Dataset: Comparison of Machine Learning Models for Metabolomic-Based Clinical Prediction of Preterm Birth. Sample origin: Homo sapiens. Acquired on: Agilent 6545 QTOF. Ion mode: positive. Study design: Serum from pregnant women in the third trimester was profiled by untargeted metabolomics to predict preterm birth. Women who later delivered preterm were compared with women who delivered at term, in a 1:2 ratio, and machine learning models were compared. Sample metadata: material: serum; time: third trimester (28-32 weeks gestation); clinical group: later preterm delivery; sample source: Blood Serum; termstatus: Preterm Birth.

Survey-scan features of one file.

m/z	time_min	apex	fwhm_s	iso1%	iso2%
225.123	2.52	7.4e2	8	-	-
282.119	2.52	6.8e2	5	-	-
185.079	2.53	2.2e3	15	-	-
172.096	2.53	1.4e3	5	-	-
212.089	2.53	1.1e3	5	-	-
283.165	2.54	1.5e3	5	-	-
148.076	2.54	5.9e2	6	-	-
108.052	2.54	4.9e2	7	-	-
93.070	2.54	1.4e3	5	-	-
324.160	2.54	1.3e3	6	-	-
250.038	2.54	1.1e3	5	-	-
77.039	2.54	9.3e2	6	-	-
296.080	2.54	8.0e2	6	-	-
191.078	2.54	6.0e2	7	-	-
105.069	2.55	1.1e3	6	-	-
280.091	2.55	7.5e2	5	-	-
118.065	2.55	7.0e2	8	-	-
98.060	2.55	4.9e2	6	-	-
91.054	2.55	2.6e3	6	-	-
102.046	2.55	1.3e3	5	-	-
119.072	2.56	8.8e2	5	-	-
175.107	2.57	6.4e2	8	-	-
328.138	2.57	1.2e3	17	-	-
266.010	2.57	6.7e2	5	-	-
273.094	2.57	5.3e2	10	-	-
148.544	2.58	4.7e2	6	-	-
279.131	2.59	5.7e2	7	-	-
221.091	2.59	5.7e2	13	-	-
132.052	2.59	5.4e2	8	-	-
190.047	2.59	9.9e2	5	-	-
154.562	2.59	5.7e2	3	-	-
97.991	2.60	7.1e2	7	-	-
116.075	2.60	6.8e2	4	-	-
308.116	2.60	5.5e2	4	-	-
101.541	2.60	5.4e2	5	-	-
105.090	2.60	1.2e3	5	-	-
253.139	2.60	1.1e3	4	-	-
173.066	2.60	7.0e2	6	-	-
164.920	2.60	6.2e2	8	-	-
205.015	2.61	2.4e3	4	-	-
206.033	2.61	1.3e3	5	-	-
69.070	2.61	9.2e2	6	-	-
257.031	2.61	8.1e2	5	-	-
93.038	2.61	7.5e2	5	-	-
195.060	2.61	7.1e2	7	-	-
241.102	2.61	6.4e2	7	-	-
161.048	2.61	5.2e2	5	-	-
170.088	2.61	4.7e2	3	-	-
113.049	2.62	2.4e3	6	-	-
281.090	2.62	1.2e3	6	-	-
262.085	2.62	1.1e3	4	-	-
83.530	2.62	9.0e2	6	-	-
124.566	2.62	7.8e2	4	-	-
176.106	2.62	7.8e2	3	-	-
118.548	2.62	6.6e2	6	-	-
143.037	2.62	4.9e2	5	-	-
265.154	2.63	6.3e2	5	-	-
121.557	2.63	4.4e2	3	-	-
141.958	2.63	3.3e3	122	-	-
127.073	2.63	1.2e3	9	-	-
56.964	2.63	5.1e2	12	-	-
288.111	2.64	7.8e2	4	-	-
224.089	2.64	9.2e2	7	-	-
167.067	2.64	7.2e2	12	-	-
310.126	2.64	5.5e2	11	-	-
222.127	2.64	5.0e2	7	-	-
184.028	2.65	1.0e3	5	-	-
221.126	2.65	6.5e2	4	-	-
199.058	2.65	2.4e3	6	-	-
203.053	2.67	1.2e3	6	-	-
90.028	2.68	1.0e3	6	-	-
173.080	2.68	9.1e2	8	-	-
261.059	2.68	7.2e2	6	-	-
204.123	2.69	1.1e3	6	-	-
114.091	2.69	1.6e3	7	-	-
158.118	2.69	1.1e3	6	-	-
211.056	2.69	5.2e2	16	-	-
106.041	2.70	6.1e2	5	-	-
90.091	2.71	2.9e3	7	-	-
285.177	2.71	2.2e3	5	13	-
125.071	2.71	1.3e3	4	-	-
216.054	2.72	5.3e2	7	-	-
212.035	2.73	8.3e2	6	-	-
170.081	2.75	6.4e2	4	-	-
190.143	2.75	6.3e2	4	-	-
68.993	2.75	1.5e3	127	-	-
187.094	2.76	1.1e3	5	-	-
186.074	2.76	9.7e2	4	-	-
180.101	2.76	8.5e2	4	-	-
326.243	2.77	7.1e2	6	-	-
139.075	2.77	4.8e2	4	-	-
261.121	2.78	1.9e3	12	-	-
97.007	2.78	1.0e3	51	-	-
125.060	2.78	1.0e3	4	-	-
217.104	2.78	7.4e2	6	-	-
205.044	2.79	3.1e3	4	-	-
146.041	2.79	5.9e2	6	-	-
107.950	2.79	1.1e3	118	-	-
195.063	2.79	5.2e2	5	-	-
100.023	2.80	4.6e2	15	-	-
